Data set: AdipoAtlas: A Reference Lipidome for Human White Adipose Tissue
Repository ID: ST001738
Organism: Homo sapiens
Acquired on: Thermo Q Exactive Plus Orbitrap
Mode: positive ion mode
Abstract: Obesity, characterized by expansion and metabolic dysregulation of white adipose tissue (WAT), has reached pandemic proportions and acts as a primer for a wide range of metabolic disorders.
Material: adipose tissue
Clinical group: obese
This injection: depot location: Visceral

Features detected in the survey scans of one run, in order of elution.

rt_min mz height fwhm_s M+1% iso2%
0.50 244.156 1.9e6 2 - -
0.50 108.081 1.9e6 3 - -
0.50 296.233 1.9e6 2 - -
0.50 130.159 1.9e6 2 - -
0.50 250.166 1.8e6 2 - -
0.50 190.109 1.8e6 2 - -
0.50 273.207 1.8e6 2 - -
0.50 274.203 1.7e6 2 - -
0.50 174.149 1.7e6 2 - -
0.50 153.114 1.7e6 2 - -
0.50 347.244 1.7e6 2 - -
0.50 117.103 1.7e6 2 - -
0.50 181.108 1.7e6 2 - -
0.50 229.145 1.7e6 2 - -
0.50 263.150 1.6e6 2 - -
0.50 315.218 1.6e6 2 - -
0.50 128.082 1.6e6 3 - -
0.50 122.097 1.6e6 2 - -
0.50 168.102 1.6e6 4 - -
0.50 103.087 1.6e6 2 - -
0.50 236.151 1.5e6 2 - -
0.50 314.198 1.5e6 2 - -
0.50 260.151 1.4e6 2 - -
0.50 170.092 1.4e6 2 - -
0.50 300.218 1.4e6 2 - -
0.53 214.084 9.8e5 3 - -
0.55 214.095 6.5e5 14 - -
0.57 210.059 1.5e6 27 11 -
0.62 118.065 2.2e6 9 11 -
0.64 214.085 6.5e5 7 - -
0.73 141.000 2.4e6 7 - -
0.76 100.076 6.1e6 11 10 -
0.76 167.013 1.0e6 16 - -
0.83 100.076 5.9e6 3 - -
0.83 167.013 1.0e6 5 7 -
0.84 102.092 2.3e6 76 - -
0.86 214.085 6.7e5 12 - -
0.93 439.943 7.5e5 4 - -
0.95 651.399 1.4e6 7 - -
0.95 569.333 1.2e6 7 - -
0.95 221.170 1.2e6 8 - -
0.95 695.425 8.7e5 9 - -
0.95 367.208 8.6e5 10 - -
0.95 557.012 8.4e5 10 - -
0.95 540.331 6.0e6 8 53 -
0.95 474.291 3.4e6 8 53 -
0.95 452.278 2.8e6 8 47 -
0.95 468.960 2.7e6 7 59 -
0.95 236.072 2.6e6 8 - -
0.95 694.422 2.3e6 7 75 -
0.95 454.284 2.1e6 7 56 -
0.95 547.320 1.7e6 7 43 -
0.95 459.267 1.4e6 8 48 -
0.95 481.281 1.3e6 9 46 -
0.95 613.359 1.3e6 7 - -
0.95 423.737 9.2e5 5 49 -
0.95 499.962 8.3e5 6 109 -
0.95 206.894 8.0e5 5 - -
0.95 150.113 7.7e5 9 - -
0.95 657.385 7.6e5 7 - -
0.95 509.312 7.1e5 7 - -
0.95 311.929 7.1e5 4 - -
0.95 432.743 7.1e5 6 - -
0.95 315.204 6.5e5 9 - -
0.95 483.758 6.5e5 3 - -
0.96 628.383 5.9e6 7 65 -
0.96 218.920 5.8e6 5 - -
0.96 518.317 4.9e6 7 51 -
0.96 672.409 3.3e6 8 64 -
0.96 483.635 2.8e6 8 73 -
0.96 512.986 2.2e6 8 76 -
0.96 564.821 2.0e6 5 46 -
0.96 430.265 1.9e6 9 46 -
0.96 164.128 1.9e6 7 - -
0.96 542.808 1.8e6 5 54 -
0.96 527.661 1.7e6 6 99 -
0.96 302.196 1.7e6 9 - -
0.96 107.967 1.6e6 6 - -
0.96 354.895 1.6e6 5 - -
0.96 346.707 1.6e6 8 43 -
0.96 284.910 1.6e6 5 - -
0.96 525.307 1.6e6 8 50 -
0.96 503.294 1.6e6 8 60 -
0.96 624.847 1.4e6 4 - -
0.96 498.782 1.3e6 5 62 -
0.96 476.769 1.2e6 6 40 -
0.96 470.611 1.2e6 6 79 -
0.96 716.435 1.2e6 8 83 -
0.96 487.299 1.1e6 7 62 -
0.96 154.098 9.0e5 9 - -
0.96 635.372 9.0e5 7 - -
0.96 674.887 8.4e5 5 72 -
0.96 455.936 7.9e5 7 - -
0.96 410.856 7.9e5 3 - -
0.96 502.970 7.3e5 4 - -
0.96 515.892 7.2e5 4 - -
0.96 381.727 7.1e5 4 - -
0.96 441.260 7.0e5 4 - -
0.96 445.750 6.8e5 4 - -
0.96 478.844 6.6e5 4 - -
0.96 530.281 6.5e5 9 - -
0.97 606.370 6.1e6 7 64 -
0.97 566.889 5.1e6 5 - -
0.97 650.396 4.8e6 8 76 -
0.97 352.898 4.7e6 5 - -
0.97 136.048 4.3e6 9 - -
0.97 420.885 4.3e6 5 - -
0.97 496.304 4.0e6 7 57 -
0.97 189.073 3.9e6 9 - -
0.97 355.220 3.8e6 9 - -
0.97 443.273 3.3e6 7 43 -
0.97 634.876 3.3e6 4 - -
0.97 488.873 3.2e6 5 - -
0.97 498.310 3.1e6 7 56 -
0.97 317.143 2.8e6 8 - -
0.97 243.942 2.7e6 5 - -
0.97 346.223 2.6e6 7 21 -
0.97 155.054 2.6e6 9 - -
0.97 215.100 2.5e6 7 - -
0.97 361.169 2.4e6 7 - -
0.97 608.848 2.3e6 4 53 -
0.97 465.286 2.0e6 8 47 -
0.97 630.860 2.0e6 4 71 -
0.97 556.860 2.0e6 4 - -
0.97 702.863 1.9e6 5 - -
0.97 586.834 1.7e6 5 65 -
0.97 134.118 1.6e6 7 - -
0.97 408.252 1.6e6 7 43 -
0.97 520.795 1.4e6 5 59 -
0.97 542.337 1.4e6 6 60 -
0.97 565.283 1.4e6 5 - -
0.97 477.231 1.4e6 7 - -
0.97 652.874 1.4e6 6 69 -
0.97 214.141 1.3e6 6 - -
0.97 176.066 1.3e6 7 - -
0.97 422.882 1.3e6 5 - -
0.97 401.724 1.2e6 5 - -
0.97 185.065 1.2e6 10 - -
0.97 437.254 1.2e6 7 - -
0.97 405.196 1.2e6 6 - -
0.97 357.698 1.1e6 6 - -
0.97 485.287 1.1e6 6 69 -
0.97 140.068 1.1e6 6 - -
0.97 415.241 1.1e6 6 - -
0.97 379.917 1.1e6 5 - -
0.97 490.870 9.6e5 4 - -
0.97 738.449 9.5e5 6 63 -
0.97 350.196 9.3e5 8 - -
0.97 348.723 9.0e5 8 - -
0.97 454.756 8.9e5 4 58 -
0.97 692.835 8.8e5 5 - -
0.97 529.313 8.7e5 4 - -
0.97 569.835 8.4e5 7 - -
0.97 323.181 8.1e5 9 - -
0.97 447.904 7.8e5 5 - -
0.97 622.365 7.6e5 8 - -
0.97 557.347 7.5e5 4 - -
0.97 507.794 7.5e5 4 - -
0.97 760.822 7.1e5 3 - -
0.97 337.700 6.9e5 6 - -
0.97 653.336 6.9e5 6 - -
0.97 399.739 6.7e5 7 - -
0.97 514.638 6.5e5 6 134 -
0.98 246.206 6.0e6 8 13 -
0.98 305.157 6.0e6 6 13 -
0.98 560.328 5.9e6 8 23 -
0.98 399.246 5.8e6 8 41 -
0.98 377.233 5.5e6 9 9 -
0.98 604.354 5.4e6 8 24 -
0.98 516.302 4.7e6 9 - -
0.98 275.110 4.2e6 7 12 -
0.98 648.380 3.9e6 8 32 -
0.98 472.276 3.8e6 9 23 -
0.98 204.123 3.8e6 9 - -
0.98 140.105 3.7e6 5 - -
0.98 358.207 3.6e6 9 13 -
0.98 162.113 2.9e6 9 - -
0.98 402.233 2.8e6 9 - -
0.98 132.077 2.7e6 10 - -
0.98 379.249 2.5e6 9 37 -
0.98 273.117 2.5e6 8 - -
0.98 692.406 2.5e6 8 42 -
0.98 319.136 2.3e6 6 - -
0.98 401.262 2.3e6 8 31 -
0.98 393.209 1.8e6 6 - -
0.98 652.412 1.7e6 8 30 -
0.98 363.163 1.6e6 6 - -
0.98 591.346 1.6e6 7 46 -
0.98 181.010 1.6e6 8 - -
0.98 521.257 1.6e6 6 - -
0.98 770.851 1.5e6 4 - -
0.98 106.087 1.5e6 9 - -
0.98 242.926 1.5e6 6 - -
0.98 407.189 1.3e6 6 - -
0.98 541.334 1.2e6 5 - -
0.98 609.309 1.2e6 6 - -
0.98 345.152 1.2e6 6 - -
0.98 423.275 1.1e6 8 - -
0.98 481.262 1.1e6 6 - -
0.98 569.315 1.1e6 6 - -
